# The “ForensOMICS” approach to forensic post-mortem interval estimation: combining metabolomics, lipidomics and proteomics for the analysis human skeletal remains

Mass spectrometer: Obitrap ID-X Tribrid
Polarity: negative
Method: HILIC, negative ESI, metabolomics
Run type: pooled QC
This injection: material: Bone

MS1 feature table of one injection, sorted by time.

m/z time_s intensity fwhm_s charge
751.461 127 8.2e4 5 -
929.703 127 8.1e4 4 -
651.503 127 7.7e4 7 -
355.153 127 6.3e4 5 -
1083.783 127 5.8e4 4 -
1095.700 127 5.7e4 4 -
659.528 127 5.6e4 7 -
703.443 127 4.9e4 11 -
1085.680 127 4.8e4 5 -
748.530 128 2.5e5 6 1
429.215 128 2.3e5 8 1
641.533 128 1.8e5 5 1
741.456 128 1.4e5 6 1
773.453 128 1.2e5 6 1
851.497 128 1.1e5 6 -
427.280 128 7.9e4 4 -
419.217 128 6.1e4 8 -
409.330 128 5.3e4 9 -
668.580 128 4.8e4 6 -
378.299 128 2.3e5 7 -
811.526 128 2.0e5 6 1
613.109 128 1.8e5 7 1
511.304 128 1.6e5 5 1
638.534 128 1.2e5 4 -
1079.726 128 1.1e5 7 -
666.565 128 1.1e5 5 -
463.288 128 1.1e5 10 -
439.340 128 1.0e5 6 -
497.202 128 9.3e4 11 -
1048.796 128 7.7e4 3 -
1027.712 128 7.7e4 5 1
425.325 128 7.2e4 13 -
664.515 128 6.9e4 8 -
409.255 128 6.8e4 8 -
1068.768 128 6.8e4 5 -
557.263 128 5.9e4 3 -
675.556 128 5.9e4 5 -
912.657 128 5.8e4 11 -
439.304 128 5.6e4 6 -
405.226 128 5.4e4 19 -
631.011 128 5.1e4 11 -
493.308 128 5.1e4 5 -
743.493 128 4.9e4 9 -
664.417 128 4.8e4 7 -
352.284 129 2.1e5 11 -
395.261 129 1.8e5 5 -
713.472 129 1.7e5 5 1
625.539 129 1.4e5 5 1
658.531 129 1.1e5 9 -
585.508 129 1.0e5 4 -
512.298 129 8.6e4 5 -
510.305 129 8.4e4 10 -
411.252 129 8.3e4 9 -
505.049 129 7.9e4 18 -
663.515 129 7.7e4 7 -
425.203 129 7.7e4 9 -
908.514 129 7.6e4 5 1
711.466 129 6.7e4 15 -
610.502 129 6.6e4 12 -
764.438 129 6.2e4 6 -
931.717 129 6.0e4 5 -
667.467 129 5.5e4 6 -
477.319 129 5.5e4 15 -
409.293 129 5.1e4 11 -
688.546 129 5.1e4 4 -
397.293 129 5.0e4 5 -
416.319 129 4.9e4 6 -
418.287 129 4.8e4 5 -
687.409 130 6.6e4 3 -
483.366 130 5.1e4 12 -
662.990 130 1.1e5 6 -
537.112 130 1.0e5 5 -
595.099 130 7.4e4 8 -
649.086 130 7.4e4 6 -
553.372 130 6.8e4 11 -
509.176 130 6.4e4 8 -
393.261 130 6.4e4 7 -
665.006 131 2.0e5 5 1
396.346 131 1.9e5 5 1
616.984 131 1.9e5 6 1
571.206 131 1.7e5 8 -
482.355 131 1.4e5 6 -
495.047 131 1.3e5 8 1
479.106 131 1.1e5 8 1
433.100 131 7.1e4 6 1
639.193 131 7.0e4 6 -
432.331 131 6.8e4 4 -
588.328 131 6.7e4 5 -
375.288 131 6.7e4 7 -
667.439 131 6.6e4 11 -
565.189 131 6.1e4 7 -
587.180 131 6.1e4 6 -
391.223 131 5.4e4 5 -
678.461 131 5.4e4 12 -
692.581 131 4.9e4 2 -
670.596 131 4.6e4 5 -
538.313 131 2.2e5 7 1
651.473 131 1.3e5 6 -
676.105 131 9.2e4 7 1
579.388 131 8.5e4 7 1
